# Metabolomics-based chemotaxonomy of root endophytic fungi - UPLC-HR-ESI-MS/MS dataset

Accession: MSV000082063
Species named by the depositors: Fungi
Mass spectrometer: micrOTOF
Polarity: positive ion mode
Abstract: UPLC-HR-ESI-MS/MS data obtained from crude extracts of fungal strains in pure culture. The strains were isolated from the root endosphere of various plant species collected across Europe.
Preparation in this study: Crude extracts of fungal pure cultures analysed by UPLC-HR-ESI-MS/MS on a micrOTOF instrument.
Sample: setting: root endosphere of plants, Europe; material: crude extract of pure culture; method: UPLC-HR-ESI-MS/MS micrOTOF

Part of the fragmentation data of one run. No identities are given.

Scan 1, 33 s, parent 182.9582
# Ion m/z, Relative
96.9705, 0.233
96.9767, 0.527
96.9830, 0.707
96.9892, 0.513
96.9955, 0.210
99.0073, 0.157
99.0136, 0.357
99.0200, 0.713
99.0263, 1.000
99.0326, 0.787
99.0389, 0.390
100.0146, 0.247
100.0210, 0.323
100.0273, 0.240
100.0337, 0.207
100.0400, 0.183
100.0464, 0.173
105.0039, 0.170
105.0105, 0.170
105.0170, 0.160
110.0014, 0.233
110.0081, 0.287
110.0148, 0.153
117.0309, 0.213
117.0378, 0.300
117.0446, 0.230
118.0361, 0.227
118.0430, 0.217

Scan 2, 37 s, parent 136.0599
# Ion m/z, Relative
117.0240, 0.588
117.0309, 1.000
117.0378, 0.794
117.0446, 0.265

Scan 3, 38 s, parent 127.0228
# Ion m/z, Relative
109.6487, 1.000
109.6553, 0.667
125.1078, 0.667

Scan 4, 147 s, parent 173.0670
# Ion m/z, Relative
100.9760, 0.400
100.9824, 0.967
100.9887, 0.967
100.9951, 0.467
103.9653, 0.667
103.9718, 0.700
133.0730, 0.867
133.0803, 1.000
133.0876, 0.467

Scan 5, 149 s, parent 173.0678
# Ion m/z, Relative
111.0831, 0.545
111.0898, 1.000
111.0965, 0.864
132.0128, 0.682
132.0201, 0.773
155.8955, 0.364
155.9431, 0.364

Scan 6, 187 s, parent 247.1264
# Ion m/z, Relative
99.0263, 0.315
105.0690, 0.449
107.0442, 0.775
119.0803, 0.449
123.0845, 0.416
127.0403, 0.303
129.0597, 0.652
144.9459, 0.371
148.0436, 0.405
153.0775, 0.315
155.0403, 0.360
160.0779, 0.483
171.0346, 0.652
171.0678, 0.337
172.0827, 0.393
173.0923, 0.326
177.0501, 0.315
189.0523, 1.000

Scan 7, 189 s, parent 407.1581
# Ion m/z, Relative
109.0576, 0.239
109.0775, 0.248
113.0665, 0.292
132.9558, 0.248
135.1027, 0.283
135.1101, 0.327
137.0511, 0.239
142.8205, 0.265
142.8281, 0.283
149.1041, 0.292
149.1119, 0.265
160.0859, 0.265
178.1165, 0.239
192.1474, 0.248
202.1156, 0.389
202.1247, 0.319
203.1281, 0.257
209.0909, 0.345
209.1001, 0.336
212.1139, 0.257
220.1243, 0.336
220.1337, 0.460
220.1431, 0.301
230.1098, 0.319
248.1276, 0.265
271.1888, 0.265
280.0876, 0.248
407.1527, 1.000

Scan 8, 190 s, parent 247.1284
# Ion m/z, Relative
95.0786, 0.169
97.9611, 0.148
97.9674, 0.191
118.0706, 0.169
120.0804, 0.333
132.0858, 0.169
133.0657, 0.164
143.0483, 0.148
145.0377, 0.191
147.0408, 0.142
154.0770, 0.251
171.0429, 0.875
172.0411, 0.251
182.0968, 0.213
184.0646, 0.148
189.0436, 1.000
190.0578, 0.284
241.2827, 0.186

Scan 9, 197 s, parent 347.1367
# Ion m/z, Relative
105.0625, 0.367
105.0690, 0.611
105.0755, 0.478
121.0287, 0.444
123.0422, 0.433
123.0492, 0.411
123.0563, 0.433
123.0633, 0.344
129.0669, 0.378
129.0741, 0.433
157.0870, 0.700
157.0950, 1.000
157.1029, 0.700
160.1100, 0.355
162.0930, 0.367
172.1077, 0.511
172.1161, 0.789
172.1244, 0.844
172.1327, 0.544
173.1090, 0.378
173.1174, 0.645
173.1257, 0.522
181.0698, 0.355
184.1335, 0.378
193.0905, 0.389
214.1351, 0.500
214.1444, 0.400
248.1276, 0.355

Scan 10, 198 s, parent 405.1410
# Ion m/z, Relative
95.0415, 0.484
95.0477, 0.742
95.0539, 0.523
96.0409, 0.266
105.0690, 1.000
106.0739, 0.508
123.0422, 0.430
142.0777, 0.289
145.0912, 0.383
148.0668, 0.242
150.0517, 0.242
154.0613, 0.250
157.0950, 0.555
162.0930, 0.266
167.0793, 0.258
169.0966, 0.492
177.1177, 0.297
180.0798, 0.266
181.0954, 0.250
204.0797, 0.266
216.1099, 0.258

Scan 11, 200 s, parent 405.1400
# Ion m/z, Relative
96.0409, 0.408
105.0495, 0.507
106.0805, 0.901
109.0643, 1.000
117.0721, 0.493
123.1126, 0.408
137.0511, 0.423
138.0566, 0.479
141.0350, 0.394
143.0863, 0.338
148.1132, 0.408
162.0930, 0.366
163.0810, 0.591
172.0994, 0.761
182.1053, 0.366
190.1279, 0.338
200.1162, 0.648
231.0453, 0.352

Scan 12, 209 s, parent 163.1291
# Ion m/z, Relative
103.0542, 1.000
105.0690, 0.876
106.0674, 0.151

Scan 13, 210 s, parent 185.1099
# Ion m/z, Relative
99.0326, 0.194
101.0270, 0.181
101.0334, 0.222
102.1344, 0.361
108.0849, 0.389
109.0974, 0.764
113.0327, 0.264
146.9715, 0.375
147.0408, 1.000
155.9431, 0.167
171.0346, 0.264

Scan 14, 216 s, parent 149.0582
# Ion m/z, Relative
120.9449, 0.428
120.9518, 1.000
120.9588, 1.000
120.9658, 0.393

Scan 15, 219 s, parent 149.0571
# Ion m/z, Relative
123.0704, 0.667
123.0774, 1.000
123.0845, 0.641
123.0915, 0.282

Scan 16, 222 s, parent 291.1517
# Ion m/z, Relative
123.0422, 1.000
131.0805, 0.301
133.0950, 0.361
137.0139, 0.297
149.0654, 0.305
159.0751, 0.349
161.0597, 0.643
161.0919, 0.703
167.0793, 0.679
173.0756, 0.277
175.0698, 0.385
185.0827, 0.438
195.0723, 0.811
198.0641, 0.554
203.0648, 0.426
203.1010, 0.365
213.0862, 0.498

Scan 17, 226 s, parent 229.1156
# Ion m/z, Relative
95.0786, 0.663
95.0848, 0.650
95.0910, 0.525
98.9631, 0.538
105.0625, 0.575
105.0690, 0.763
105.0755, 0.513
119.0872, 0.775
119.0942, 0.950
119.1011, 0.600
121.0566, 0.500
121.0636, 0.625
127.0474, 0.488
130.0790, 0.587
132.9924, 0.475
141.0576, 0.562
141.0651, 0.550
141.0727, 0.513
142.0701, 0.675
142.0777, 1.000
142.0853, 0.913
142.0928, 0.550
143.0711, 0.600
143.0787, 0.475
144.0908, 0.513
144.0984, 0.675
168.0988, 0.525
168.1070, 0.513

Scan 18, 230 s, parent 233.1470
# Ion m/z, Relative
95.0724, 0.472
95.0786, 0.956
95.0848, 1.000
95.0910, 0.549
106.0609, 0.505
106.0674, 0.604
107.0770, 0.561
107.0836, 0.967
107.0902, 0.835
115.9958, 0.406
116.0026, 0.406
119.0734, 0.561
119.0803, 0.813
119.0872, 0.637
123.0422, 0.539
123.0492, 0.483
132.0712, 0.417
133.0583, 0.374
133.0657, 0.494
142.0777, 0.637
142.0853, 0.517
149.0499, 0.439
159.1231, 0.396
161.0517, 0.450
161.0597, 0.417
163.0648, 0.483
163.0729, 0.539
175.0614, 0.385

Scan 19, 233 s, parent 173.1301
# Ion m/z, Relative
104.0624, 0.171
105.0690, 0.329
111.0764, 0.382
115.0334, 0.224
115.0606, 0.237
116.0642, 1.000
126.0258, 0.316
127.0474, 0.395
128.0659, 0.355
131.0805, 0.855
132.0566, 0.263

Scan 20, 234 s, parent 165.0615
# Ion m/z, Relative
95.0415, 0.391
95.0477, 0.348
115.0470, 0.826
115.0538, 1.000
115.0606, 0.435
125.1504, 0.348
146.0567, 0.348
146.0644, 0.826
146.0720, 0.783
146.0797, 0.348
155.8796, 0.348

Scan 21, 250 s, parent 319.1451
# Ion m/z, Relative
95.0539, 0.299
102.1151, 0.748
115.0538, 0.374
119.0803, 0.374
127.0331, 0.383
133.0730, 0.318
160.1020, 0.299
161.0517, 0.439
171.1094, 0.299
175.0362, 0.720
181.0527, 0.280
185.0568, 1.000
187.0666, 0.626
189.0436, 0.654
199.0664, 0.626
203.0557, 0.673
217.0726, 0.421
280.0239, 0.318

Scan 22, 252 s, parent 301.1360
# Ion m/z, Relative
117.0721, 0.341
133.0583, 0.376
133.0657, 0.647
133.0730, 0.706
133.0803, 0.706
133.0876, 0.553
135.1027, 0.435
135.1101, 0.624
135.1174, 0.424
139.0883, 0.376
160.0377, 0.435
160.0458, 0.600
160.0538, 0.400
161.0517, 0.541
161.0597, 0.482
162.0607, 0.376
171.0761, 0.424
171.0844, 0.435
173.0505, 0.341
177.0501, 0.353
177.0924, 0.412
178.0572, 0.388
189.0348, 0.541
189.0436, 1.000
189.0523, 0.882
189.0610, 0.518
189.0698, 0.365
264.2578, 0.388

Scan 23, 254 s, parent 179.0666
# Ion m/z, Relative
102.1151, 0.582
105.0625, 0.977
115.0470, 0.721
123.0492, 1.000
146.0413, 0.395
155.8955, 0.279

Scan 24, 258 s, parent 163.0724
# Ion m/z, Relative
98.0491, 0.606
98.0554, 0.545
103.0542, 0.788
105.0690, 1.000
123.0845, 0.970
133.0071, 0.606
135.0436, 0.788
148.0127, 0.515

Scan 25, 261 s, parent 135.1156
# Ion m/z, Relative
125.1078, 1.000

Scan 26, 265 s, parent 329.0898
# Ion m/z, Relative
97.0956, 0.241
97.9674, 0.250
98.0743, 0.259
99.0769, 0.284
102.1215, 0.336
102.1280, 0.457
102.1344, 0.336
124.0304, 0.336
124.0375, 0.422
124.0446, 0.259
131.0805, 0.250
131.0877, 0.259
145.9569, 0.302
145.9646, 0.302
156.1017, 0.259
161.0517, 0.396
161.0597, 0.336
181.0954, 0.259
189.0348, 0.466
189.0436, 1.000
189.0523, 0.922
189.0610, 0.466
189.0698, 0.267
189.0785, 0.259
205.0425, 0.250
219.1360, 0.259
231.0163, 0.345
231.0260, 0.379

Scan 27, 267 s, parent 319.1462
# Ion m/z, Relative
102.1215, 0.724
123.0422, 0.491
157.0631, 0.237
160.0458, 0.250
161.0517, 0.768
163.0323, 1.000
163.0729, 0.333
175.0362, 0.662
185.0568, 0.443
187.0753, 0.434
189.0523, 0.246
203.0648, 0.491
205.0516, 0.219
213.0584, 0.219
228.0720, 0.259
231.0549, 0.250

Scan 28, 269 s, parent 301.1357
# Ion m/z, Relative
123.0351, 0.354
123.0422, 0.293
144.0756, 0.374
144.0832, 0.374
153.0225, 0.303
153.0304, 0.323
163.0323, 0.465
163.0405, 0.525
163.0729, 0.414
163.0810, 0.475
170.0311, 0.303
170.0808, 0.313
173.0589, 0.354
175.0446, 0.404
175.0530, 0.525
175.0614, 0.384
189.0349, 0.455
189.0436, 0.939
189.0523, 1.000
189.0610, 0.646
199.0575, 0.323
199.0664, 0.515
199.0754, 0.414
205.0516, 0.303
210.1207, 0.364
210.1299, 0.364
216.0912, 0.354
237.0887, 0.354

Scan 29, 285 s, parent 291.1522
# Ion m/z, Relative
105.0625, 0.607
117.0653, 0.534
121.0636, 0.563
123.0422, 0.859
142.0777, 0.767
143.0863, 1.000
145.0912, 0.529
153.0697, 0.573
155.0877, 0.748
156.0859, 0.602
157.0950, 0.708
159.1071, 0.384
168.0823, 0.864
169.0966, 0.835
172.0827, 0.413
183.0751, 0.510
196.0849, 0.466

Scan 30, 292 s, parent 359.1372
# Ion m/z, Relative
108.0585, 0.633
120.0873, 0.650
162.0607, 0.900
175.0110, 0.550
177.0501, 0.567
189.0523, 1.000
190.0929, 0.633
194.0536, 0.867
196.0671, 0.550
200.0623, 0.533
204.0524, 0.567
215.0934, 0.867
219.0232, 0.917
229.0321, 0.683
229.0609, 0.650
243.0914, 0.900
279.0894, 0.617
299.1286, 0.567
302.1348, 0.783
323.1078, 0.783
329.0714, 0.583

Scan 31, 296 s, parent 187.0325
# Ion m/z, Relative
102.0445, 0.552
102.1215, 0.655
115.0538, 0.586
117.0653, 0.414
121.0147, 1.000
129.0525, 1.000
130.0790, 0.931
141.0651, 0.896
146.0260, 1.000
146.1872, 0.483
155.9431, 0.414

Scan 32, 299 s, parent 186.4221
# Ion m/z, Relative
97.0518, 0.215
97.0581, 0.188
100.9313, 0.221
100.9377, 0.195
102.1215, 0.349
103.0478, 0.181
115.0538, 0.778
116.0505, 0.242
117.0584, 0.248
126.9687, 0.242
128.0588, 1.000
129.0741, 0.168
131.0441, 0.161
139.0359, 0.174
141.0727, 0.282
144.0375, 0.161
145.0224, 0.188
145.0530, 0.181

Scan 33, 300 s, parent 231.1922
# Ion m/z, Relative
105.0690, 0.386
107.0705, 0.356
111.0363, 0.295
115.0674, 0.303
128.0588, 1.000
133.0657, 0.470
141.0651, 0.826
143.0483, 0.386
143.0711, 0.303
147.0485, 0.455
157.0552, 0.947
158.0594, 0.636
161.0517, 0.621
175.0278, 0.364

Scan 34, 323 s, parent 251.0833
# Ion m/z, Relative
95.0724, 0.454
95.0786, 0.923
95.0848, 1.000
95.0910, 0.561
97.0581, 0.444
97.0643, 0.493
97.0706, 0.290
105.0690, 0.411
107.0442, 0.343
107.0836, 0.329
109.0643, 0.898
119.0803, 0.290
123.0774, 0.343
125.0936, 0.295
127.0403, 0.217
129.0741, 0.536
156.0859, 0.222
157.0632, 0.290
160.0458, 0.266
161.0597, 0.406
163.0648, 0.309
175.0362, 0.275
185.0568, 0.319

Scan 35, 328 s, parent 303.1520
# Ion m/z, Relative
95.0848, 0.297
103.0478, 0.313
123.0422, 0.313
145.0606, 0.292
145.0836, 0.281
161.0517, 0.805
173.0589, 0.648
175.0362, 1.000
177.0417, 0.794
189.0436, 0.470
198.0641, 0.616
201.0516, 0.632
203.0648, 0.497
210.0563, 0.330
211.0608, 0.373
217.0726, 0.303
218.0656, 0.281
229.0802, 0.427

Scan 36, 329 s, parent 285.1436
# Ion m/z, Relative
109.0643, 0.324
109.0974, 0.412
111.0765, 0.377
119.0803, 0.456
132.0055, 0.263
141.1481, 0.281
147.0408, 0.588
151.0492, 0.281
159.1071, 0.333
162.0526, 0.254
170.1056, 0.237
175.0362, 0.377
175.0782, 0.246
177.0417, 0.290
184.0818, 0.281
189.0436, 1.000
189.1047, 0.324
190.0491, 0.351
197.0465, 0.254
211.0700, 0.246
223.1024, 0.281
227.1043, 0.290

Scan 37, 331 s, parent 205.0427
# Ion m/z, Relative
98.0743, 0.428
98.0806, 0.381
101.0398, 0.397
105.0690, 1.000
107.0639, 0.397
108.0585, 0.698
115.0266, 0.333
116.0505, 0.683
122.0649, 0.413
131.0514, 0.698
131.0805, 0.286
145.0989, 0.810
150.0829, 0.524
163.0486, 0.333
185.0482, 0.381

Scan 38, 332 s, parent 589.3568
# Ion m/z, Relative
100.0909, 0.268
111.0765, 0.330
111.0831, 0.339
143.0635, 0.393
143.0711, 0.473
143.0787, 0.268
153.1247, 0.286
157.0870, 0.312
157.0950, 0.464
157.1029, 0.357
181.1125, 0.268
187.1100, 0.286
187.1187, 0.312
189.1484, 0.375
189.1571, 0.420
191.1275, 0.330
203.1372, 0.303
215.1400, 0.277
215.1493, 0.357
217.1287, 0.509
217.1381, 0.562
217.1474, 0.384
253.1750, 0.348
253.1851, 0.384
299.1176, 0.312
411.6503, 0.821
411.6761, 0.607
411.7534, 1.000

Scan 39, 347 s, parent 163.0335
# Ion m/z, Relative
98.0491, 0.560
98.0554, 1.000
98.0617, 0.760
98.0680, 0.400

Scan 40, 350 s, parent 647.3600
# Ion m/z, Relative
229.1186, 0.203
247.2081, 0.209
249.0688, 0.316
303.0628, 0.367
325.1660, 0.285
331.1022, 0.228
332.1778, 0.228
357.1101, 0.184
377.0639, 0.203
411.6503, 0.684
411.6761, 0.709
411.7534, 0.329
545.4301, 0.342
603.3731, 0.228
647.3591, 1.000

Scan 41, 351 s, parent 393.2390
# Ion m/z, Relative
97.0143, 0.141
105.0625, 0.372
131.0805, 0.167
140.0336, 0.577
144.0603, 0.526
145.0912, 0.184
161.1323, 0.406
170.0394, 1.000
173.1341, 0.231
184.0905, 0.197
188.0146, 0.188
188.0320, 0.188
219.0608, 0.222
231.1129, 0.167
240.0610, 0.158
253.1649, 0.162
268.1955, 0.171
355.2044, 0.209

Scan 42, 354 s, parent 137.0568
# Ion m/z, Relative
122.2334, 0.529
122.2404, 1.000
122.2474, 0.824

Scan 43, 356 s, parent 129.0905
# Ion m/z, Relative
125.1078, 1.000

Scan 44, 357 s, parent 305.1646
# Ion m/z, Relative
97.0643, 0.300
107.0508, 0.509
109.0576, 0.345
113.0598, 0.582
117.0721, 0.446
121.0636, 0.600
132.0858, 0.300
135.0732, 0.373
137.0585, 0.709
137.0883, 0.300
138.0715, 0.291
149.0266, 0.309
162.0607, 0.391
163.0729, 0.345
175.0782, 0.646
177.0839, 1.000
179.0841, 0.318
189.0436, 0.391
189.0785, 0.500
190.0929, 0.300
207.0572, 0.336
215.0934, 0.545

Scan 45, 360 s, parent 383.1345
# Ion m/z, Relative
133.0950, 0.460
134.1006, 0.832
161.0517, 0.664
162.0607, 0.531
162.9756, 0.310
163.0323, 0.637
164.0394, 1.000
179.0331, 0.354
187.0666, 0.372
191.0222, 0.478
192.0329, 0.584
193.0464, 0.646
194.0448, 0.319
216.0819, 0.327
218.0468, 0.434
219.0514, 0.292
242.0429, 0.301
258.0793, 0.310
258.1099, 0.345
263.1955, 0.283

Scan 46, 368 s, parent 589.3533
# Ion m/z, Relative
145.0300, 0.188
145.0377, 0.201
181.1296, 0.167
214.1351, 0.153
252.0949, 0.174
252.1050, 0.278
252.1151, 0.188
259.0597, 0.153
263.2162, 0.153
303.0186, 0.146
304.1584, 0.174
304.1694, 0.146
323.0051, 0.167
339.1591, 0.181
339.1708, 0.347
339.1825, 0.361
339.1942, 0.201
351.0631, 0.208
351.0750, 0.160
351.2178, 0.181
397.0792, 0.188
411.1737, 0.215
411.6503, 0.778
411.6761, 1.000
411.7534, 0.500
417.4433, 0.153
551.1703, 0.188
551.1852, 0.181

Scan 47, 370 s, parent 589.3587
# Ion m/z, Relative
181.1296, 0.228
203.0557, 0.326
203.1553, 0.293
224.1281, 0.359
235.1370, 0.413
240.9770, 0.359
299.2495, 0.380
331.1831, 0.413
351.1940, 0.217
371.1310, 0.272
381.1074, 0.457
381.8517, 0.315
387.1193, 0.250
397.7629, 0.402
411.6503, 1.000
411.6761, 0.826
411.7276, 0.348
411.7534, 0.696
427.9936, 0.315
438.0374, 0.239
462.0442, 0.217

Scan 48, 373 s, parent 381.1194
# Ion m/z, Relative
139.0733, 0.290
162.0607, 0.323
163.0323, 0.387
175.0698, 0.297
191.0485, 0.277
193.0376, 0.516
194.0625, 0.536
203.0557, 0.522
204.0706, 0.652
205.0425, 1.000
206.0441, 0.452
206.0805, 0.284
219.0514, 0.600
231.0549, 0.329
232.0600, 0.871
248.0976, 0.562
255.1696, 0.297
256.0835, 0.484
300.1290, 0.813

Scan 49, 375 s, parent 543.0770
# Ion m/z, Relative
98.0491, 0.272
98.0554, 0.283
117.0790, 0.326
167.0957, 0.304
175.0530, 0.283
213.1604, 0.348
213.1697, 0.293
250.0621, 0.326
250.0721, 0.446
285.1483, 0.326
331.1022, 0.283
335.1360, 0.293
341.1269, 0.293
356.1386, 0.315
362.0840, 0.283
362.0960, 0.370
375.0934, 0.315
411.6503, 0.913
411.6761, 1.000
411.7534, 1.000
456.1248, 0.315
456.1384, 0.348
469.0739, 0.370
469.0876, 0.304
497.0720, 0.293
497.0862, 0.446
497.1003, 0.424
497.1145, 0.315

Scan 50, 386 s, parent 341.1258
# Ion m/z, Relative
95.0724, 0.352
95.0786, 0.972
95.0848, 1.000
95.0910, 0.491
123.1056, 0.296
123.1126, 0.296
135.0436, 0.306
176.9572, 0.343
178.0572, 0.278
186.0430, 0.361
186.0517, 0.528
186.0603, 0.370
187.0666, 0.287
189.0349, 0.407
189.0436, 0.426
189.1134, 0.278
189.1222, 0.380
190.0404, 0.324
190.0491, 0.361
190.0579, 0.361
190.0666, 0.324
193.0640, 0.296
199.1023, 0.343
199.1113, 0.287
206.1261, 0.287
206.1352, 0.278
208.1003, 0.333
334.0440, 0.278

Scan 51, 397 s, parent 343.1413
# Ion m/z, Relative
107.0442, 0.631
114.1292, 0.316
125.0936, 0.316
125.1078, 0.316
149.0886, 1.000
155.8797, 0.316
161.0920, 0.631
183.9871, 1.000
205.1608, 0.869
212.0122, 0.500
212.1140, 0.553
228.0432, 0.947
241.0756, 0.447
